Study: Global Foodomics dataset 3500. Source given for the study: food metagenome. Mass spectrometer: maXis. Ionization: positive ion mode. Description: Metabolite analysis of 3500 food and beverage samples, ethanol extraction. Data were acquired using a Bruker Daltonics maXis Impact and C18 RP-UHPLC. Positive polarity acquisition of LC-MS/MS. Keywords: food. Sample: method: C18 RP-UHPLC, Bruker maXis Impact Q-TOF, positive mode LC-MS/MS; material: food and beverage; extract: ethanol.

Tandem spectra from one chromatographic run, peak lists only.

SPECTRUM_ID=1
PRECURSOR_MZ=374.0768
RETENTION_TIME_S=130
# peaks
117.034 (0.04), 135.043 (0.17), 145.029 (0.10), 163.039 (1.00),
164.042 (0.12), 215.053 (0.04), 231.017 (0.04), 249.028 (0.05),
255.018 (0.04), 267.039 (0.03), 273.027 (0.14)

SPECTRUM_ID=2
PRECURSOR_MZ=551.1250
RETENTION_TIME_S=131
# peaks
135.043 (0.05), 145.028 (0.05), 163.039 (1.00), 164.042 (0.11),
231.019 (0.04), 249.027 (0.04), 273.028 (0.07), 374.078 (0.03),
393.048 (0.05), 405.071 (0.04), 411.059 (0.12), 412.066 (0.03),
429.071 (0.15)

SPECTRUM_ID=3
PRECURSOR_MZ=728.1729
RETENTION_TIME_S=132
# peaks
163.039 (0.60), 164.043 (0.06), 355.102 (0.09), 374.076 (0.08),
375.126 (0.04), 377.085 (1.00), 378.088 (0.12), 585.113 (0.05)

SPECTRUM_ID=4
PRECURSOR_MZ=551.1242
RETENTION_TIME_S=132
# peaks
135.044 (0.06), 145.028 (0.05), 163.039 (1.00), 164.043 (0.11),
273.028 (0.06), 393.049 (0.04), 405.071 (0.03), 411.059 (0.11),
429.071 (0.13)

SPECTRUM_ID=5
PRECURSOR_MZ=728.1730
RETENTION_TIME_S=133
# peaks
163.039 (0.61), 164.043 (0.06), 355.102 (0.08), 374.079 (0.08),
377.085 (1.00), 378.088 (0.13), 585.114 (0.04)

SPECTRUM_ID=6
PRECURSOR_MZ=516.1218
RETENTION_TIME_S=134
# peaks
85.028 (0.04), 135.045 (0.05), 145.030 (0.08), 159.114 (0.04),
163.039 (1.00), 164.042 (0.14), 213.007 (0.04), 231.020 (0.04),
237.006 (0.04), 249.031 (0.05), 255.019 (0.06), 267.038 (0.03),
273.027 (0.12), 341.057 (0.05), 393.049 (0.07), 405.072 (0.04),
411.063 (0.13), 429.072 (0.19), 430.079 (0.03)

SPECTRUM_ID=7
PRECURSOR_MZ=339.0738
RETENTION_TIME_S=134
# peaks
85.031 (0.04), 98.974 (0.06), 117.033 (0.05), 127.039 (0.05),
131.002 (0.04), 135.044 (0.20), 136.046 (0.04), 143.001 (0.05),
145.028 (0.17), 161.013 (0.06), 163.039 (1.00), 164.043 (0.16),
169.016 (0.04), 170.994 (0.04), 185.014 (0.07), 187.029 (0.04),
197.012 (0.04), 201.007 (0.04), 203.022 (0.06), 213.006 (0.07),
215.021 (0.09), 219.017 (0.16), 231.021 (0.08), 237.030 (0.18),
249.025 (0.06), 255.021 (0.14), 273.029 (0.37), 291.038 (0.05)

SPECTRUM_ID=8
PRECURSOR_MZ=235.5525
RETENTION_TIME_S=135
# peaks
89.039 (0.09), 117.033 (0.20), 124.989 (0.05), 135.044 (0.36),
136.060 (0.12), 143.002 (0.15), 145.028 (0.21), 149.013 (0.05),
150.982 (0.05), 152.985 (0.08), 163.039 (1.00), 164.044 (0.09),
169.018 (0.06), 170.993 (0.05), 179.023 (0.05), 185.012 (0.08),
187.029 (0.06), 189.006 (0.07), 203.025 (0.12), 213.008 (0.08),
231.017 (0.14)

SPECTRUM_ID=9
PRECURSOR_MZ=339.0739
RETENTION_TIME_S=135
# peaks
89.038 (0.09), 97.029 (0.09), 98.976 (0.09), 105.035 (0.05),
110.976 (0.06), 117.033 (0.10), 135.044 (0.22), 143.000 (0.04),
145.029 (0.10), 149.016 (0.04), 161.010 (0.06), 163.039 (1.00),
164.045 (0.10), 170.996 (0.06), 187.027 (0.05), 189.006 (0.06),
197.014 (0.06), 201.005 (0.07), 203.022 (0.07), 215.019 (0.09),
219.013 (0.10), 231.018 (0.13), 234.128 (0.05), 237.028 (0.15),
255.015 (0.11), 255.037 (0.08), 273.029 (0.25), 287.054 (0.05)

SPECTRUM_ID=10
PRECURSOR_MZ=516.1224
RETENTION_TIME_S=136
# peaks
85.029 (0.04), 127.042 (0.05), 135.044 (0.04), 145.027 (0.06),
159.112 (0.04), 163.039 (1.00), 164.042 (0.06), 231.019 (0.04),
249.027 (0.05), 255.021 (0.04), 268.047 (0.08), 273.027 (0.13),
295.062 (0.06), 393.055 (0.07), 411.057 (0.09), 412.060 (0.04),
429.070 (0.15)

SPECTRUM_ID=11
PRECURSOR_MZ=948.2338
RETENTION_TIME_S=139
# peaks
145.062 (0.11), 163.041 (0.04), 194.026 (0.06), 274.104 (0.05),
297.053 (0.30), 298.057 (0.05), 329.011 (0.11), 458.055 (0.08),
459.051 (0.03), 475.083 (0.13), 476.080 (0.05), 529.088 (0.05),
564.118 (0.08), 604.119 (0.05), 649.125 (0.04), 667.143 (0.47),
668.147 (0.17), 669.145 (0.05), 721.159 (0.18), 722.148 (0.04),
796.188 (1.00), 797.188 (0.34), 798.190 (0.11), 819.191 (0.09),
820.196 (0.04), 873.206 (0.06), 874.207 (0.03), 948.232 (0.50)

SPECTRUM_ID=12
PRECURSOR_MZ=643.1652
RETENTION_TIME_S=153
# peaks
123.044 (0.33), 189.053 (0.08), 201.055 (0.34), 202.057 (0.07),
203.034 (0.49), 207.067 (0.09), 213.054 (0.10), 227.033 (0.57),
233.044 (0.22), 239.033 (0.40), 240.036 (0.08), 245.044 (0.23),
257.046 (0.23), 269.042 (0.08), 281.044 (1.00), 282.048 (0.17),
283.058 (0.12), 299.056 (0.35), 311.055 (0.13), 387.085 (0.10),
391.080 (0.14), 409.090 (0.14), 415.084 (0.10), 433.092 (0.30),
434.097 (0.08), 451.102 (0.24), 452.106 (0.08), 491.116 (0.12)

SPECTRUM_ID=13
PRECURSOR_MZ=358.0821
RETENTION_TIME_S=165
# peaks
119.049 (0.19), 143.005 (0.03), 145.028 (0.04), 146.118 (0.03),
147.044 (1.00), 148.046 (0.09), 169.022 (0.05), 177.054 (0.11),
193.048 (0.06), 194.051 (0.05), 215.053 (0.06), 231.019 (0.03),
239.022 (0.05), 249.028 (0.05), 257.034 (0.11), 260.154 (0.07),
343.080 (0.03)

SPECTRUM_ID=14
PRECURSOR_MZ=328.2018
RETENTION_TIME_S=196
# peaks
81.070 (0.10), 84.080 (0.09), 95.087 (0.09), 99.043 (0.13),
101.021 (0.06), 102.092 (0.14), 123.116 (0.39), 124.122 (0.05),
143.094 (0.20), 145.049 (0.66), 146.054 (0.06), 159.066 (0.10),
162.079 (0.05), 202.108 (1.00), 203.111 (0.09), 216.123 (0.24),
217.129 (0.04), 228.120 (0.08), 242.137 (0.04), 243.149 (0.03),
245.150 (0.09), 284.186 (0.05), 324.219 (0.04)

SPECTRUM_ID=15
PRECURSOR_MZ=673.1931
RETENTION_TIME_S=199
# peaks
181.050 (0.04), 449.124 (0.24), 450.126 (0.07), 475.139 (0.11),
476.140 (0.03), 493.150 (1.00), 494.154 (0.29), 495.158 (0.05),
611.154 (0.08), 613.135 (0.05), 629.164 (0.19), 630.171 (0.06),
637.174 (0.07), 638.175 (0.05), 655.181 (0.62), 656.184 (0.24),
657.187 (0.05), 673.193 (0.68)

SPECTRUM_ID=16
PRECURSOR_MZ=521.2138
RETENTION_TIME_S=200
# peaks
123.045 (0.09), 147.043 (0.04), 165.055 (1.00), 165.091 (0.21),
166.058 (0.10), 207.139 (0.08), 317.103 (0.49), 318.104 (0.08)

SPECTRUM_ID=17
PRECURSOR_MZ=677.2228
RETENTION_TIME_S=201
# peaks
123.043 (0.08), 127.040 (0.15), 139.040 (0.26), 163.039 (0.47),
165.055 (0.09), 181.086 (0.79), 182.090 (0.09), 207.102 (0.20),
221.082 (0.11), 225.112 (0.46), 226.116 (0.07), 265.106 (0.12),
271.060 (0.10), 283.060 (0.08), 289.073 (0.15), 301.071 (0.16),
325.107 (0.32), 326.112 (0.08), 327.089 (0.15), 343.118 (1.00),
344.121 (0.19), 351.123 (0.11), 355.122 (0.09), 369.133 (0.40),
373.131 (0.11), 387.145 (0.78), 388.149 (0.20), 507.167 (0.10)

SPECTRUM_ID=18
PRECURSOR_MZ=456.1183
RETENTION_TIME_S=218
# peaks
85.030 (0.05), 97.030 (0.05), 107.049 (0.20), 109.028 (0.04),
127.040 (0.06), 145.049 (0.03), 169.050 (0.05), 238.049 (0.06),
247.056 (0.06), 275.091 (0.08), 297.072 (0.09), 313.038 (0.17),
331.049 (1.00), 332.052 (0.14), 333.054 (0.03), 349.059 (0.83),
350.062 (0.12), 353.054 (0.03), 373.059 (0.04), 391.071 (0.05)

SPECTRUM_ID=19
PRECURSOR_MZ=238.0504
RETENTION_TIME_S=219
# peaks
85.022 (0.07), 95.047 (0.07), 97.029 (0.16), 98.976 (0.26),
107.050 (0.95), 108.051 (0.07), 128.988 (0.14), 181.016 (0.07),
182.997 (0.12), 188.986 (0.22), 189.011 (0.08), 201.008 (0.15),
206.996 (0.69), 219.019 (0.17), 224.001 (0.11), 225.008 (1.00)

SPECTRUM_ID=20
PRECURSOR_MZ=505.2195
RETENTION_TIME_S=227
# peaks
123.045 (0.10), 139.039 (0.06), 147.043 (0.20), 151.040 (0.51),
152.043 (0.07), 163.038 (0.04), 165.055 (0.09), 181.049 (0.04),
221.117 (1.00), 222.120 (0.12), 286.077 (0.04), 303.087 (0.80),
304.087 (0.10), 373.165 (0.17), 374.168 (0.05), 503.207 (0.04)

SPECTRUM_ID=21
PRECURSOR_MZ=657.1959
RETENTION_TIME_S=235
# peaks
353.103 (0.53), 354.104 (0.09), 475.144 (0.10), 476.144 (0.03),
505.150 (1.00), 506.154 (0.28), 507.155 (0.06), 655.184 (0.06),
657.199 (0.46)

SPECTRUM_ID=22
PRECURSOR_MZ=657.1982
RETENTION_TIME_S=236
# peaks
163.039 (0.03), 353.103 (0.61), 354.105 (0.09), 475.141 (0.16),
476.135 (0.07), 505.149 (1.00), 506.154 (0.24), 507.154 (0.07),
637.169 (0.08), 655.174 (0.09), 657.197 (0.45)

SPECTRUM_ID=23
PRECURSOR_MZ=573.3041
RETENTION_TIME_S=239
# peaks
81.071 (0.03), 123.118 (0.10), 145.049 (0.05), 162.077 (0.07),
202.108 (1.00), 203.112 (0.15), 216.121 (0.05), 228.125 (0.07),
284.185 (0.04), 373.205 (0.06), 573.303 (0.24)

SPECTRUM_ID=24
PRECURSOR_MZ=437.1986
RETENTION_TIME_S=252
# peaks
143.094 (0.06), 145.051 (0.07), 170.999 (0.06), 189.011 (0.06),
202.107 (0.06), 219.017 (0.07), 251.165 (0.44), 252.169 (0.09),
283.159 (0.11), 315.161 (0.08), 373.238 (0.22), 374.239 (0.09),
437.203 (1.00)

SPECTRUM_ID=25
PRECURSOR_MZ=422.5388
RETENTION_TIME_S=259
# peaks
58.962 (0.13), 130.999 (0.40), 135.000 (0.13), 149.013 (1.00),
167.023 (0.31), 202.106 (0.18)

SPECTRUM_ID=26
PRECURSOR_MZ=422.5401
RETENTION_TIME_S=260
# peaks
98.978 (0.19), 116.987 (0.15), 131.001 (0.77), 149.012 (1.00),
153.005 (0.19), 167.022 (0.35), 223.055 (0.14), 289.945 (0.15),
331.956 (0.14), 393.977 (0.15)

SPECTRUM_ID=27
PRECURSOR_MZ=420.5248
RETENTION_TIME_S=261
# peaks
131.001 (0.50), 143.096 (0.18), 149.013 (1.00), 167.023 (0.30),
202.108 (0.15)

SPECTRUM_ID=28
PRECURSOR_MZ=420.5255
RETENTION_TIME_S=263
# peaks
98.976 (0.22), 131.001 (0.40), 149.012 (1.00), 167.022 (0.36),
170.995 (0.14), 202.107 (0.15)

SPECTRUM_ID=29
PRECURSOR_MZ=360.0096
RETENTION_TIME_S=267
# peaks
145.050 (0.30), 202.108 (0.24), 318.125 (1.00), 319.120 (0.44)

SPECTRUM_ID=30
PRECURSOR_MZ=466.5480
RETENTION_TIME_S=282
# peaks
98.976 (1.00), 102.091 (0.90), 123.115 (0.81), 131.001 (0.77),
149.012 (0.53), 170.996 (0.58), 179.020 (0.48)

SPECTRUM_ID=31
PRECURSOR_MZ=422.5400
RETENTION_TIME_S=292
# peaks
116.987 (0.14), 131.002 (0.60), 149.012 (1.00), 167.023 (0.46),
189.008 (0.17), 202.103 (0.12)

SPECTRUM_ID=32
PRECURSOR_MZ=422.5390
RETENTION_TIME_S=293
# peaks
131.003 (0.58), 149.012 (1.00), 167.021 (0.74), 237.028 (0.21),
365.107 (0.31)

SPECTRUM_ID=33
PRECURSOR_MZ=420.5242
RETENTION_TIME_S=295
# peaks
98.976 (0.18), 131.003 (0.61), 149.013 (1.00), 167.021 (0.35),
365.109 (0.22)

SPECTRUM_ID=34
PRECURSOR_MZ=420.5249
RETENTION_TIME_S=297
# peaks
98.977 (0.15), 131.001 (0.84), 149.011 (1.00), 167.025 (0.46),
191.024 (0.16), 219.019 (0.24), 279.048 (0.15)

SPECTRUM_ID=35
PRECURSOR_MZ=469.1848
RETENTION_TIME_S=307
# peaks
110.977 (0.12), 133.066 (0.39), 134.070 (0.21), 134.995 (0.17),
146.997 (0.12), 149.013 (0.14), 170.997 (0.14), 189.006 (0.25),
191.021 (0.13), 201.003 (0.14), 319.114 (0.29), 469.185 (1.00)

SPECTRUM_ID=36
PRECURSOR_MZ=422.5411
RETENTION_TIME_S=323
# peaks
131.002 (1.00), 149.011 (0.88), 167.024 (0.96), 202.108 (0.27),
219.016 (0.23), 365.100 (0.36)

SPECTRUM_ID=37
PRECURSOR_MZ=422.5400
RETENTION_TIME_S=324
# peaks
98.977 (0.30), 131.002 (0.87), 149.012 (1.00), 167.023 (0.47),
189.006 (0.33), 203.054 (0.34), 223.052 (0.20)

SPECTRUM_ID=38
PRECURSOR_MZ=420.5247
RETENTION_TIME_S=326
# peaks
131.003 (0.62), 149.011 (1.00), 167.022 (0.51), 170.997 (0.14),
189.011 (0.16), 203.055 (0.14), 365.101 (0.14)

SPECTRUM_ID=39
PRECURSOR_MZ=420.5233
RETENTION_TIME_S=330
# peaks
116.984 (0.21), 131.002 (0.70), 149.012 (1.00), 167.023 (0.52),
189.006 (0.19), 365.099 (0.19), 415.971 (0.20)

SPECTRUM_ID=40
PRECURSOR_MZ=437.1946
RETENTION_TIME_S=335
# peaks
149.015 (0.02), 158.995 (0.04), 170.998 (0.06), 177.007 (0.03),
178.016 (0.03), 189.006 (0.08), 207.018 (0.04), 219.017 (0.09),
237.029 (0.05), 239.043 (0.11), 249.030 (0.03), 255.039 (0.04),
257.058 (0.04), 275.009 (0.03), 281.059 (0.05), 437.193 (1.00)

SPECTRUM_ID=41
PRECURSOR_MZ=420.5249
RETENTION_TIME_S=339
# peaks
98.976 (0.30), 131.002 (0.48), 149.013 (1.00), 167.022 (0.36),
185.040 (0.14), 237.026 (0.15), 365.104 (0.22)

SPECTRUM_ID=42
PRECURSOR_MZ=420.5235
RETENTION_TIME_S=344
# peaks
131.000 (0.72), 149.013 (1.00), 167.022 (0.40), 237.037 (0.19),
365.101 (0.36)

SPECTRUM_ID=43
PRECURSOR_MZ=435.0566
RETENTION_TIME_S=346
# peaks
107.087 (0.24), 119.085 (0.71), 133.065 (1.00), 134.068 (0.29),
135.082 (0.61), 158.996 (0.61), 170.997 (0.46), 177.006 (0.43),
189.007 (0.62), 207.015 (0.50), 219.016 (0.63), 237.027 (0.61),
239.041 (0.57), 249.027 (0.24), 255.041 (0.34), 270.967 (0.24)

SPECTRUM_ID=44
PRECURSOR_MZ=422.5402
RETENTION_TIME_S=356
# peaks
112.990 (0.15), 131.003 (0.47), 149.013 (1.00), 167.024 (0.36),
365.105 (0.35), 413.975 (0.16)

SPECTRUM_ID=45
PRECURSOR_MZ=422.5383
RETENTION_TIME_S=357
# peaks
98.974 (0.29), 131.002 (0.88), 149.011 (1.00), 167.023 (0.74),
189.010 (0.29), 203.052 (0.66), 365.109 (0.65)

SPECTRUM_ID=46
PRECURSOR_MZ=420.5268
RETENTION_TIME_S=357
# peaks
131.001 (0.68), 149.014 (1.00), 167.023 (0.47), 185.041 (0.25),
203.054 (0.50), 237.003 (0.18), 365.106 (0.43)

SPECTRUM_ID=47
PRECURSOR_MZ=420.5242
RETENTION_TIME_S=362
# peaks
131.002 (0.62), 146.997 (0.19), 149.012 (1.00), 167.024 (0.73),
189.008 (0.24), 203.055 (0.37), 219.016 (0.18), 223.048 (0.19),
365.103 (0.25)

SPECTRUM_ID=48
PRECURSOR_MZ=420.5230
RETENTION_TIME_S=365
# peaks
112.991 (0.31), 131.003 (0.63), 149.013 (1.00), 167.024 (0.53),
219.018 (0.21), 257.052 (0.18), 365.105 (0.23)

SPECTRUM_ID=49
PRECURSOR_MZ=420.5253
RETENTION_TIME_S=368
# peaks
98.975 (0.29), 131.005 (0.60), 149.011 (1.00), 167.024 (0.91),
177.006 (0.37), 203.051 (0.41), 365.099 (0.36)

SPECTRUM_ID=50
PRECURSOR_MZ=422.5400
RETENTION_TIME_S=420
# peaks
98.977 (0.37), 131.001 (1.00), 149.012 (0.82), 167.023 (0.65),
203.051 (0.45), 223.050 (0.25), 365.104 (0.58)

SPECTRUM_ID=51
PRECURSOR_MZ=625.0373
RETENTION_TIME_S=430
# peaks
477.990 (0.04), 540.006 (0.10), 558.016 (0.04), 622.029 (1.00),
623.032 (0.18)
